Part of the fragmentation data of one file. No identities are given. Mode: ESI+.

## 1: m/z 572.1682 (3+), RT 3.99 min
m/z	intensity
120.0804	295
127.0867	183
129.1020	999
130.0503	106
130.1060	60
134.0440	182
136.0622	173
136.0741	73
139.0865	59
155.0811	145
159.0923	56
169.1344	99
177.0324	414
197.1285	95
199.1072	61
201.1250	74
205.0678	105
209.0919	131
213.0885	80
226.1193	92
226.1558	69
229.0680	77
231.0420	55
233.0608	66
240.1350	102
247.0774	554
301.0385	85
988.5273	61

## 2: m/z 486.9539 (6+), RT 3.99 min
m/z	intensity
209.0919	287
211.1818	776
222.1215	219
226.1193	265
231.0459	291
233.1640	224
239.1514	265
239.1752	327
240.0991	504
240.1351	361
242.1490	211
243.1472	210
273.0890	315
274.0831	999
301.0330	389
326.2039	225
345.0175	745
346.0252	296
426.9977	597
427.9940	215
444.9545	350
445.9637	343
446.9562	360
584.3480	274
688.4357	288
688.9208	339
745.9444	265
876.0264	240

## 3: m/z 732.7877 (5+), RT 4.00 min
m/z	intensity
256.1280	244
268.1289	152
301.0330	163
312.1339	828
313.1443	176
327.0912	119
330.1471	999
331.1549	145
340.1517	113
343.1617	129
345.1012	163
346.1755	267
356.1580	141
357.1772	574
415.2354	357
416.2368	117
425.2224	109
443.2361	639
444.2400	151
459.1495	185
540.2469	111
556.3145	179
558.2492	162
653.3433	108
671.3289	133
713.3298	108
843.3990	127
1014.4503	114

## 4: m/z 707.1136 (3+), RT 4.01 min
m/z	intensity
153.1017	394
155.0814	999
155.1184	517
167.0824	403
168.1002	369
169.1344	827
171.1138	828
175.0889	384
182.1289	425
183.1491	531
185.0935	391
187.0718	369
195.1115	946
199.1072	469
200.1397	494
203.0836	448
213.0886	679
226.1558	685
239.1514	364
240.1350	722
242.1894	392
260.1437	849
270.1099	514
274.1273	926
285.1344	723
373.1897	590
426.2124	649
444.2298	688

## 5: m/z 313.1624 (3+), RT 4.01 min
m/z	intensity
70.0658	473
72.0814	617
74.0606	56
80.0236	62
84.0453	64
84.0811	736
85.0653	87
86.0972	529
95.0470	109
110.0713	238
120.0801	88
123.0426	275
129.1017	385
130.0487	96
137.0575	108
138.0655	110
176.0528	109
181.0835	948
183.0639	261
195.1001	188
229.9264	127
239.1242	312
252.1961	280
255.1188	155
278.1731	75
295.1546	75
296.1862	130
313.1631	999

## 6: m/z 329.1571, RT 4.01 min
m/z	intensity
98.9840	999
174.9915	37

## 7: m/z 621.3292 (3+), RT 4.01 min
m/z	intensity
129.1021	416
130.1060	26
136.0624	999
137.0661	22
141.1014	27
155.0811	26
164.0568	56
169.1343	31
183.1490	20
185.0908	30
199.1072	25
209.0919	24
213.0862	44
226.1198	43
226.1558	22
231.0759	27
240.1350	36
330.8459	82
366.9160	21
407.8545	43
446.8849	54
464.8957	38
560.9066	92
578.9269	23

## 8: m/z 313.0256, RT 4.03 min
m/z	intensity
130.0487	244
131.0527	131
131.3754	58
136.0622	90
137.0575	128
137.0782	65
168.5338	59
176.0538	284
177.0568	289
178.0584	65
181.0833	999
183.0639	232
183.2289	73
195.0996	410
214.1578	68
218.2667	65
221.1156	59
229.9264	137
234.5499	60
239.1236	517
252.1958	134
255.1188	167
266.1183	135
278.1781	99
290.9487	80
295.2091	61
296.1807	105
301.0385	73

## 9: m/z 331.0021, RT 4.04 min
m/z	intensity
86.0970	21
98.9840	999
100.9889	24
176.9889	37
253.1308	180

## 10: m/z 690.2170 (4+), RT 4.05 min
m/z	intensity
195.1118	277
197.1285	418
198.1246	331
199.1067	827
201.1251	419
209.0919	225
211.1452	327
212.1036	305
213.0886	495
217.0808	250
226.1184	999
226.1544	982
227.1040	767
229.1164	226
234.1263	300
235.1178	398
240.1350	507
244.1311	244
255.1101	570
267.1090	247
270.1099	230
277.1203	448
284.1241	274
301.0498	330
314.1341	468
331.1613	591
732.3970	225
979.5144	270

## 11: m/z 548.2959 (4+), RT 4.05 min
m/z	intensity
154.0969	99
155.0811	160
156.0772	224
171.1119	258
173.1285	242
183.0772	231
187.0715	155
200.1037	381
201.1250	92
231.1254	934
232.1278	111
249.1581	147
251.1149	118
253.0926	245
269.1263	205
271.1043	999
277.1202	129
299.1700	149
416.1937	124
439.2268	91
504.2948	98
579.8131	144
580.3201	115
636.3464	112
888.5181	168
1001.6010	93
1164.6497	113
1351.7080	108

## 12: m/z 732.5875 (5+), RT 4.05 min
m/z	intensity
256.1280	339
268.1289	232
270.1100	201
280.1661	182
286.1399	259
297.1572	200
301.0330	295
311.1728	179
312.1343	999
330.1473	952
331.1484	229
337.1877	152
345.1012	170
346.1773	185
357.1776	506
415.2358	439
443.2371	677
444.2299	266
528.3163	158
556.3145	286
558.2493	179
652.3406	179
653.3434	182
799.4442	164
912.4752	172
940.5045	166
969.4565	172
1041.5507	190

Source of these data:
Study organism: Rattus norvegicus
Instrument: Thermo Q Exactive HF-X Orbitrap
Run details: method: positive ion mode, reversed phase HSS T3; chromatography: Reversed phase; ACQUITY UPLC HSS T3 (100 x 2.1mm,1.8um); material: Rat H9C2 cell line
Project: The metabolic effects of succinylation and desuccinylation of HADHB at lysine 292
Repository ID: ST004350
